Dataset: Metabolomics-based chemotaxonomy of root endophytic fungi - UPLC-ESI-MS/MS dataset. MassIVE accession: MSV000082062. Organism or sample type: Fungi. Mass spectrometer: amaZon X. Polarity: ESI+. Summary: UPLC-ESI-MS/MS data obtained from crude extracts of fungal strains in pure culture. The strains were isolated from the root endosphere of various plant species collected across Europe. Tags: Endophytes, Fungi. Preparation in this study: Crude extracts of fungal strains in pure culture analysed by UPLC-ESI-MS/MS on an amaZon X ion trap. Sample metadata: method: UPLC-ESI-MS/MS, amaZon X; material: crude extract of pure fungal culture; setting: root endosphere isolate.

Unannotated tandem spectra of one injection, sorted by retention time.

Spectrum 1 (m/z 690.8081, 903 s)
{"peakList": [[563.2590, 100], [350.1548, 62], [577.2352, 51], [564.2557, 37], [336.1628, 26], [463.2089, 26], [578.2692, 25], [351.1384, 19], [477.2886, 13], [565.2812, 9], [337.1946, 7], [232.1232, 7], [368.1779, 7], [579.1642, 6], [352.1487, 5], [464.2653, 5], [653.4957, 4], [478.2017, 3], [479.1487, 3], [369.1861, 3], [236.1423, 2], [590.2543, 2], [646.3594, 2], [580.2356, 2]]}

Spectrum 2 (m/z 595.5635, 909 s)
{"peakList": [[313.1590, 100], [255.1478, 23], [271.1320, 16], [314.1865, 14], [593.4081, 11], [213.0835, 3], [256.1118, 3], [272.2139, 3]]}

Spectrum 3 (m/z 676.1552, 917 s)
{"peakList": [[563.2456, 100], [549.2480, 59], [541.2979, 55], [336.1462, 53], [419.1904, 41], [564.2097, 33], [350.1879, 29], [463.2875, 28], [542.3714, 18], [550.1771, 18], [337.1959, 15], [449.2049, 12], [420.1493, 10], [351.1915, 10], [368.1672, 9], [218.1573, 8], [263.1114, 7], [232.1295, 7], [354.1134, 6], [543.3045, 6], [497.2928, 5], [450.1503, 5], [464.2162, 4], [657.3466, 4], [196.2024, 4], [338.2429, 4], [451.2139, 4], [421.1882, 3]]}

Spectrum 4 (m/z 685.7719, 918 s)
{"peakList": [[640.2727, 100], [668.3199, 34], [641.2664, 33], [669.2869, 13], [196.1316, 7], [642.2700, 5], [683.3613, 5], [639.8284, 4], [455.1788, 4], [445.3499, 3], [214.1808, 3], [427.2237, 3], [586.2092, 2], [670.2487, 2]]}

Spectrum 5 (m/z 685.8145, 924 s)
{"peakList": [[640.2579, 100], [641.3210, 38], [668.3276, 37], [669.2805, 14], [196.0743, 14], [642.2598, 6], [665.9332, 5], [362.8659, 5], [444.6860, 4], [599.2139, 4], [548.4963, 3], [639.7034, 3], [214.2406, 3], [612.2706, 3], [651.2100, 2], [670.2276, 2], [428.1798, 2], [639.0223, 2]]}

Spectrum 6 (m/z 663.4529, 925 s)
{"peakList": [[607.3296, 100], [551.2754, 59], [608.2883, 39], [552.2350, 34], [549.2788, 24], [495.2600, 18], [550.2650, 8], [496.2019, 7], [336.0919, 6], [449.2566, 5], [337.2346, 4], [450.1784, 3]]}

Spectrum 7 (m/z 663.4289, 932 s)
{"peakList": [[607.3074, 100], [549.2727, 91], [551.2534, 67], [336.1716, 48], [550.2617, 46], [608.3094, 37], [552.2456, 27], [449.2859, 24], [495.2110, 18], [337.1816, 15], [450.2195, 9], [496.2162, 6], [338.1608, 6], [354.1904, 6], [218.1382, 4], [661.4061, 4], [236.1649, 4]]}

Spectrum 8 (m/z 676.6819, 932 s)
{"peakList": [[563.2527, 100], [336.1369, 54], [549.2557, 53], [564.2589, 37], [350.1717, 35], [463.2613, 28], [449.2412, 14], [550.3021, 13], [354.2070, 12], [337.1274, 11], [351.1714, 10], [565.2200, 9], [368.2251, 6], [450.2673, 5], [218.0836, 5], [464.2504, 5], [232.0853, 5], [551.2393, 3], [338.1296, 3], [233.1914, 3], [219.0421, 3], [352.1238, 2]]}

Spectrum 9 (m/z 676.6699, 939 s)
{"peakList": [[563.2456, 100], [549.2350, 58], [336.1601, 55], [564.2493, 46], [350.1895, 38], [463.2333, 26], [550.2225, 23], [565.2588, 14], [337.1458, 13], [351.1660, 10], [449.2370, 9], [218.1273, 8], [464.2581, 8], [354.1952, 8], [232.1408, 5], [368.2156, 4], [355.1993, 4], [236.0878, 4], [450.2581, 4], [338.1499, 3], [551.2845, 2], [481.1850, 2], [465.2980, 2], [541.3824, 2], [370.2246, 2]]}

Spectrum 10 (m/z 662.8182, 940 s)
{"peakList": [[549.2551, 100], [336.1523, 58], [550.2220, 41], [607.3028, 29], [449.2407, 27], [551.2394, 23], [337.1673, 10], [450.2459, 9], [608.3135, 8], [354.1377, 7], [552.2635, 6], [218.1378, 5], [495.2087, 4], [355.1422, 2], [338.1154, 2]]}

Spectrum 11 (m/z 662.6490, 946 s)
{"peakList": [[549.2524, 100], [336.1679, 53], [607.3074, 45], [550.2321, 33], [551.2645, 30], [449.2414, 23], [337.1657, 13], [608.2896, 9], [354.1733, 8], [552.2312, 7], [495.2150, 7], [218.1223, 7], [450.2273, 7], [338.1485, 3], [236.1519, 3], [451.2035, 2]]}

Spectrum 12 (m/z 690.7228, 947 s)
{"peakList": [[563.2476, 100], [577.2554, 69], [350.1855, 64], [564.2343, 46], [336.2034, 32], [463.2420, 25], [578.2713, 22], [351.1509, 19], [464.2463, 9], [337.1101, 8], [565.2283, 8], [218.0839, 8], [232.0947, 7], [368.2347, 7], [477.2502, 7], [579.2491, 7], [352.1502, 6], [354.1584, 5], [478.3110, 5], [688.4047, 4], [495.1906, 4], [355.1188, 4], [646.3005, 4], [369.2384, 3], [479.2217, 3], [671.2714, 3], [505.3233, 3], [250.0966, 3]]}

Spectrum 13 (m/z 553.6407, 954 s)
{"peakList": [[519.3456, 100], [313.1516, 40], [461.3289, 19], [551.5909, 19], [327.1548, 17], [520.3899, 11], [507.2748, 8], [314.2013, 8], [536.3368, 8], [537.3234, 6], [323.2442, 6], [535.4024, 5], [299.3044, 5], [298.2424, 5], [273.1363, 4], [311.3558, 3], [311.1821, 3], [509.3239, 3], [538.4564, 3], [237.1371, 3], [508.9855, 3], [466.2426, 3], [179.9925, 3], [262.0392, 3], [177.1296, 2], [328.1082, 2], [424.3561, 2], [443.1170, 2]]}

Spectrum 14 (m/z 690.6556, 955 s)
{"peakList": [[563.2344, 100], [350.1613, 64], [577.2386, 54], [564.2426, 40], [336.1718, 33], [463.2194, 26], [351.2117, 18], [578.2171, 15], [232.1134, 12], [477.2476, 10], [464.2299, 8], [337.1755, 8], [579.2029, 7], [565.2529, 6], [368.1780, 6], [352.2209, 4], [478.1841, 3], [465.2073, 3], [218.1111, 3], [479.2220, 3], [354.1564, 3], [688.4188, 3], [233.0772, 2], [250.1334, 2]]}

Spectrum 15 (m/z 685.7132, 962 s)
{"peakList": [[640.2986, 100], [668.2990, 37], [641.2629, 32], [669.2798, 16], [642.2512, 8], [196.1187, 8], [683.3596, 5], [427.2197, 4], [214.0971, 4], [527.2247, 2], [612.3002, 2]]}

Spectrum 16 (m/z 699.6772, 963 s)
{"peakList": [[654.3229, 100], [655.2605, 40], [682.3137, 12], [210.1701, 10], [697.4316, 7], [196.1006, 7], [656.2624, 6], [681.3047, 4], [683.3195, 4], [214.1324, 3], [441.2701, 3], [626.3447, 3], [527.2349, 2], [653.6985, 2], [541.3235, 2]]}

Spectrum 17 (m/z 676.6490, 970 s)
{"peakList": [[563.2585, 100], [336.1425, 70], [549.2487, 45], [564.2237, 35], [350.2007, 32], [463.2178, 21], [337.1566, 20], [550.2640, 13], [449.2362, 13], [354.1625, 10], [218.1036, 9], [565.2727, 9], [351.2220, 8], [464.2265, 7], [232.1205, 6], [368.2009, 5], [219.0905, 4], [236.0976, 3], [481.1920, 3], [338.1978, 3], [450.1490, 3], [632.3024, 2], [467.2437, 2], [551.1775, 2], [465.1694, 2], [633.3392, 2]]}

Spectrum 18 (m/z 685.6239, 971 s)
{"peakList": [[640.3075, 100], [668.3385, 38], [641.2844, 37], [669.3113, 16], [196.1240, 7], [683.4011, 6], [642.3456, 5], [427.2774, 4], [214.1563, 2], [612.2903, 2]]}

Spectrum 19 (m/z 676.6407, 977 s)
{"peakList": [[563.2548, 100], [336.1388, 44], [549.2073, 40], [564.2391, 28], [350.1660, 24], [463.2359, 24], [550.2532, 17], [337.1439, 13], [449.2572, 12], [354.1400, 9], [464.1930, 8], [565.1985, 8], [351.1839, 7], [218.1616, 6], [368.2079, 3], [481.2975, 3], [232.1055, 3], [338.2183, 3], [352.1592, 3], [551.2841, 2], [450.1989, 2], [236.1403, 2]]}

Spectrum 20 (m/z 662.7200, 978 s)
{"peakList": [[549.2570, 100], [336.1610, 54], [550.2172, 34], [449.2291, 24], [337.1388, 13], [551.2084, 12], [607.3208, 10], [450.2358, 8], [354.1566, 7], [218.1247, 6], [608.3311, 3], [236.0962, 3], [467.1852, 3], [451.2167, 2], [338.1688, 2], [618.3033, 2]]}

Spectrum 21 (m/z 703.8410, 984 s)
{"peakList": [[569.3080, 100], [577.2465, 73], [419.1412, 67], [350.1702, 57], [570.3571, 43], [477.2502, 28], [578.2784, 22], [351.1650, 20], [636.3539, 14], [263.1236, 12], [420.2695, 10], [478.2135, 9], [503.1429, 8], [231.9606, 7], [536.6371, 6], [368.2322, 6], [657.1432, 5], [630.9284, 5], [592.2717, 5], [366.2093, 5], [571.5171, 5], [635.5862, 4], [331.1470, 4], [285.0504, 4], [299.1473, 4], [309.2403, 4], [449.3990, 4], [659.4608, 4]]}

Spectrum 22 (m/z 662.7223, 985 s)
{"peakList": [[549.2429, 100], [336.1494, 51], [550.2432, 44], [449.2267, 24], [551.2214, 11], [607.2909, 10], [337.1132, 10], [450.1628, 9], [218.1047, 8], [354.1737, 7], [552.2983, 3], [521.3698, 2], [338.1416, 2], [618.3678, 2], [236.0646, 2]]}

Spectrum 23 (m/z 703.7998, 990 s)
{"peakList": [[577.2450, 100], [350.1747, 81], [656.2985, 42], [578.2592, 34], [477.2639, 28], [569.3156, 22], [351.2068, 18], [701.3920, 16], [657.2712, 12], [232.0800, 11], [419.1775, 11], [368.1791, 10], [570.3308, 9], [701.7339, 7], [686.4390, 6], [503.2484, 6], [655.3792, 6], [684.4406, 5], [478.2571, 4], [702.0114, 4], [263.0832, 4], [420.1716, 3], [685.4571, 3], [696.3440, 3], [250.1172, 3], [579.2587, 3], [676.9814, 3], [682.3032, 2]]}

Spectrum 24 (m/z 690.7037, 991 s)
{"peakList": [[563.2516, 100], [350.1827, 58], [577.2347, 45], [336.1543, 31], [564.2406, 31], [463.2508, 23], [578.2418, 19], [351.2197, 18], [477.2643, 11], [464.2599, 10], [232.1335, 10], [565.2662, 7], [337.1800, 7], [579.1139, 6], [352.1711, 5], [478.3094, 5], [218.1398, 5], [368.1638, 4], [503.2437, 3], [354.0883, 3], [645.4358, 2], [643.2983, 2], [571.3969, 2], [465.1920, 2], [250.2164, 2], [479.3054, 2]]}

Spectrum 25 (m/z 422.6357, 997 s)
{"peakList": [[336.2347, 100], [337.2470, 29], [134.1239, 19], [350.2716, 12], [148.1346, 12], [338.3129, 6], [351.3229, 5], [296.2734, 5], [322.2712, 5], [323.2180, 3], [135.1212, 3], [364.2779, 2], [352.2632, 2], [162.1186, 2]]}

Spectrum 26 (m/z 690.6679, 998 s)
{"peakList": [[563.2521, 100], [350.1562, 65], [577.2627, 60], [336.1464, 31], [564.2712, 30], [463.2628, 23], [578.2689, 22], [351.1820, 17], [477.3028, 13], [337.1271, 11], [368.1522, 9], [464.2439, 8], [565.2585, 8], [352.1459, 6], [354.1447, 6], [478.2745, 4], [232.0824, 4], [579.2758, 4], [646.2795, 4], [671.3002, 3], [369.1471, 3], [218.2005, 3], [250.1128, 3], [533.2646, 3], [464.9622, 2], [647.3213, 2]]}

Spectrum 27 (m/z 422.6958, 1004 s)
{"peakList": [[336.2558, 100], [337.2332, 27], [148.1530, 13], [134.1620, 8], [350.2760, 7], [351.2914, 7], [322.3051, 6], [338.2592, 4], [323.2353, 3], [162.1817, 3], [195.0808, 3], [296.1593, 3], [149.1587, 2], [364.2778, 2], [378.3035, 2]]}

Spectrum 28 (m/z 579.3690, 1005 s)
{"peakList": [[577.4123, 100], [297.2319, 32], [547.9968, 20], [548.9082, 17], [329.1638, 13], [323.2335, 13], [469.2633, 11], [199.0342, 11], [433.1453, 10], [535.1990, 9], [562.1301, 9], [522.2683, 9], [327.1442, 8], [454.0531, 8], [560.9990, 8], [533.3185, 8], [464.2733, 7], [427.4004, 7], [300.9874, 7], [323.0249, 7], [396.1166, 7], [347.2679, 7], [561.2066, 6], [210.1780, 6], [465.2873, 6], [439.0219, 6], [509.9327, 6], [341.1829, 5]]}

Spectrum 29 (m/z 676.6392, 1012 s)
{"peakList": [[563.2782, 100], [336.1578, 62], [549.2413, 50], [350.1758, 34], [564.2694, 34], [463.2707, 27], [550.2714, 15], [449.2473, 14], [337.1257, 13], [354.1893, 9], [351.1679, 7], [464.2157, 7], [450.3043, 6], [565.2830, 6], [218.1046, 4], [232.1240, 4], [236.0872, 4], [368.2152, 4], [551.2202, 3], [338.1350, 3], [355.1488, 2], [233.2050, 2], [477.2513, 2], [632.3182, 2]]}

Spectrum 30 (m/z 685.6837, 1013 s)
{"peakList": [[640.2875, 100], [641.2608, 35], [668.3309, 35], [669.3188, 14], [196.1455, 9], [642.2888, 7], [683.3773, 5], [214.1640, 4], [681.4463, 3], [427.2350, 3], [666.6675, 3], [667.7041, 2], [527.3011, 2], [586.4471, 2], [612.3356, 2]]}

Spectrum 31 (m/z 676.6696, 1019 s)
{"peakList": [[563.2626, 100], [336.1527, 52], [549.2622, 41], [564.2304, 28], [350.1807, 28], [463.3140, 23], [337.1926, 17], [550.2339, 14], [464.2763, 8], [351.1521, 7], [368.2228, 7], [565.2202, 6], [449.1689, 6], [354.1224, 6], [218.1314, 5], [232.1188, 4], [338.2168, 3], [236.1352, 3], [551.3325, 2], [657.3563, 2]]}

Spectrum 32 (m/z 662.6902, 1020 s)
{"peakList": [[549.2177, 100], [336.1646, 67], [550.2269, 40], [449.2101, 29], [337.1534, 14], [218.0710, 11], [551.2478, 10], [354.1884, 9], [450.2329, 7], [607.3077, 6], [236.1064, 4], [338.1530, 3]]}

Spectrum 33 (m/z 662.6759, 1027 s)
{"peakList": [[549.2457, 100], [336.1864, 61], [550.2357, 38], [449.2390, 27], [337.1498, 15], [551.2468, 9], [354.1675, 9], [218.1124, 8], [450.1968, 7], [607.2249, 6], [338.1398, 4], [236.1099, 3], [467.3121, 2], [608.3514, 2]]}

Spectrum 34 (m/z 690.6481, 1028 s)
{"peakList": [[563.2311, 100], [350.1984, 68], [577.2728, 60], [564.2668, 40], [336.1460, 29], [463.2624, 26], [578.2808, 21], [351.2034, 20], [477.2288, 18], [368.1697, 10], [565.2271, 10], [232.1560, 9], [337.1359, 8], [579.2942, 8], [354.1428, 6], [352.1956, 6], [643.3231, 6], [464.2249, 6], [250.1061, 4], [339.2866, 4], [218.1630, 3], [478.2752, 3], [233.1355, 3], [369.1570, 3], [671.3002, 2], [465.3208, 2], [338.1942, 2], [219.1767, 2]]}

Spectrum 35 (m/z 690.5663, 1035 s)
{"peakList": [[563.2827, 100], [350.2026, 61], [577.2781, 47], [336.1394, 37], [564.2489, 30], [463.2479, 29], [578.2351, 22], [351.2040, 16], [477.2016, 16], [337.1534, 9], [354.2142, 9], [579.1957, 8], [464.1928, 8], [232.1441, 7], [368.1537, 7], [352.1701, 5], [671.3566, 5], [565.2246, 4], [218.0971, 4], [481.1958, 4], [557.2836, 3], [250.1301, 3], [478.2599, 3], [219.0798, 3], [369.1283, 2], [504.1914, 2]]}

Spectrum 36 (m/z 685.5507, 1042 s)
{"peakList": [[640.3026, 100], [641.2817, 40], [668.3215, 40], [666.6000, 24], [429.0171, 24], [669.2923, 18], [667.7011, 13], [430.0508, 12], [196.1224, 9], [430.9754, 8], [642.2960, 6], [355.0365, 6], [427.2032, 4], [356.0431, 4], [214.1089, 4], [683.3114, 4], [527.2715, 3], [648.5549, 2]]}

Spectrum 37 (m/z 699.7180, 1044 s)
{"peakList": [[654.2984, 100], [655.2885, 31], [682.5936, 28], [656.3069, 9], [210.1927, 7], [664.6010, 5], [683.5253, 5], [541.2809, 3], [408.2921, 2], [196.0880, 2], [527.2440, 2], [697.4364, 2]]}

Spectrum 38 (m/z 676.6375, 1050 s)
{"peakList": [[563.2867, 100], [336.1264, 56], [549.2536, 35], [564.2166, 29], [350.1913, 27], [463.2440, 20], [337.1242, 13], [550.1925, 11], [449.1500, 9], [351.1877, 8], [464.2406, 7], [565.2041, 5], [354.1498, 5], [232.1218, 4], [218.0373, 4], [368.1514, 4], [465.2410, 3], [449.3190, 3], [339.1575, 3], [481.2670, 3], [236.1602, 3], [632.3584, 2], [450.2359, 2]]}

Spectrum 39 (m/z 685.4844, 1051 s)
{"peakList": [[640.3138, 100], [666.6194, 90], [429.0537, 70], [668.3171, 47], [667.6127, 41], [641.2953, 27], [430.0573, 23], [669.2722, 19], [431.0121, 19], [196.1542, 12], [355.0401, 11], [648.5779, 8], [683.3517, 5], [427.2686, 5], [642.4765, 5], [214.0979, 4], [359.8494, 4], [358.9667, 4], [357.0966, 4], [428.3121, 4], [444.9625, 3], [268.9356, 3], [377.0207, 3], [679.3930, 3], [361.0204, 3], [631.5323, 2], [665.5721, 2], [663.1182, 2]]}

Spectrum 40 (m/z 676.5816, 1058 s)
{"peakList": [[563.2399, 100], [336.1439, 58], [549.2465, 48], [564.2263, 31], [350.1982, 27], [463.2934, 20], [550.2509, 12], [337.1827, 11], [449.2302, 10], [354.1548, 9], [464.2244, 9], [565.2475, 8], [218.0456, 8], [351.2003, 5], [368.1542, 5], [450.2839, 4], [232.0866, 4], [393.2848, 4], [465.2252, 4], [339.2927, 3], [551.2479, 3], [236.1175, 2], [338.1413, 2]]}

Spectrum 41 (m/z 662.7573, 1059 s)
{"peakList": [[549.2607, 100], [336.1575, 48], [550.2445, 28], [449.2175, 23], [551.2438, 22], [607.2822, 19], [337.1620, 15], [450.2120, 11], [354.1535, 8], [218.0898, 6], [552.3057, 4], [608.2699, 4], [495.2587, 3], [451.2562, 2], [467.2427, 2], [236.0678, 2]]}

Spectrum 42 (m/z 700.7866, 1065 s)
{"peakList": [[682.5882, 100], [683.5985, 47], [664.6216, 14], [654.3516, 11], [665.5925, 6], [684.5699, 5], [646.6477, 5], [655.3607, 4], [664.2399, 3], [282.2841, 2]]}

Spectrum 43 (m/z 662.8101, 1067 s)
{"peakList": [[549.2487, 100], [336.1319, 64], [550.2400, 40], [607.2974, 31], [551.2627, 28], [449.2361, 27], [337.1893, 20], [354.1567, 11], [450.2640, 10], [608.2928, 10], [218.1554, 8], [552.1745, 7], [495.1421, 5], [338.1807, 4], [563.3541, 3], [643.0472, 3], [236.0098, 2], [620.1633, 2], [632.2077, 2], [616.8691, 2], [552.3568, 2]]}

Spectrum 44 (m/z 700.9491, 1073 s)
{"peakList": [[682.6212, 100], [683.5638, 46], [664.6019, 14], [684.5829, 9], [665.5921, 7], [654.3262, 7], [646.6399, 3], [282.2838, 3], [655.3939, 3]]}

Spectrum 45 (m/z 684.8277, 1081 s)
{"peakList": [[666.6245, 100], [667.5946, 59], [640.2838, 15], [648.6052, 13], [668.3043, 9], [282.3206, 6], [668.6274, 5], [429.0104, 4], [649.5849, 3], [630.6235, 3], [641.3194, 2]]}

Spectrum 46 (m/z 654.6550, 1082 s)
{"peakList": [[196.1106, 100], [210.1194, 95], [541.2634, 59], [214.1475, 43], [527.2520, 28], [228.1565, 26], [441.2131, 21], [197.1457, 17], [211.1656, 16], [626.2780, 16], [215.0732, 13], [442.2379, 10], [625.9568, 9], [314.1536, 8], [200.0933, 8], [542.2617, 8], [528.2532, 8], [427.2248, 7], [632.4975, 7], [627.1973, 7], [370.2791, 7], [636.3207, 7], [640.0721, 5], [637.3130, 5], [624.6157, 4], [645.7719, 4], [606.3997, 4], [608.5746, 4]]}

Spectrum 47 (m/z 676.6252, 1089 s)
{"peakList": [[563.2303, 100], [336.1344, 65], [549.2061, 47], [564.2161, 29], [350.1437, 28], [550.2296, 21], [463.2509, 18], [337.1583, 14], [449.1979, 12], [354.1428, 8], [464.2858, 7], [351.1603, 7], [578.6065, 6], [465.2406, 6], [218.0741, 5], [232.1750, 5], [565.3581, 4], [450.2217, 4], [338.1219, 3], [368.1357, 3], [236.0253, 3], [352.0809, 2], [646.6161, 2], [647.4286, 2], [269.1971, 2]]}

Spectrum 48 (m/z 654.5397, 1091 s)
{"peakList": [[210.1463, 100], [196.1332, 92], [553.6943, 71], [214.1193, 61], [541.2072, 36], [552.6964, 32], [228.1185, 30], [441.2362, 24], [626.2676, 19], [527.2983, 15], [427.1963, 14], [594.6116, 14], [215.1483, 13], [554.6328, 13], [211.0838, 12], [197.1887, 8], [542.2540, 8], [442.2890, 7], [607.9103, 7], [440.9382, 6], [445.0783, 6], [573.7911, 6], [627.3162, 6], [186.0383, 6], [575.2733, 6], [573.2948, 6], [495.2140, 5], [636.2963, 5]]}

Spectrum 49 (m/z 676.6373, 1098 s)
{"peakList": [[563.2329, 100], [549.2233, 52], [336.1026, 42], [350.1234, 27], [564.2067, 26], [463.2876, 22], [550.2574, 16], [354.1844, 14], [337.1420, 11], [464.2294, 10], [351.1894, 9], [449.2390, 6], [465.1495, 6], [368.2484, 5], [338.1127, 5], [565.2805, 5], [232.1559, 4], [450.2733, 4], [578.6787, 4], [218.0782, 4], [250.0809, 3], [638.5098, 3], [617.2415, 3], [667.8442, 3], [657.4450, 3], [565.0219, 3], [595.1289, 3], [196.0163, 3]]}

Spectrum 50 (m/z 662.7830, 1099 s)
{"peakList": [[607.2602, 100], [549.2178, 89], [551.2584, 62], [336.1432, 47], [550.2653, 38], [552.2041, 29], [449.2367, 27], [608.2797, 23], [495.1942, 15], [647.3693, 14], [450.1880, 10], [218.1291, 10], [337.1616, 9], [648.4026, 8], [543.3324, 6], [354.2086, 5], [236.0445, 4], [649.3466, 4], [654.3412, 4], [496.1577, 4], [595.1063, 4], [254.1881, 3], [355.1037, 3], [569.8618, 3], [639.1605, 2], [599.8484, 2], [638.0027, 2]]}

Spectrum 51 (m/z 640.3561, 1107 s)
{"peakList": [[196.1209, 100], [214.0874, 65], [427.2436, 36], [527.2274, 36], [612.3246, 23], [528.2172, 17], [197.0793, 13], [215.1177, 9], [542.6185, 9], [526.7018, 9], [549.8364, 8], [613.2977, 8], [572.4797, 7], [445.1749, 7], [552.7245, 7], [566.6736, 6], [623.6788, 6], [509.7152, 6], [186.0979, 6], [621.3301, 6], [580.5454, 6], [611.9176, 5], [593.6510, 5], [598.2357, 4], [613.8020, 4], [624.5862, 4], [615.6912, 4], [187.0675, 4]]}
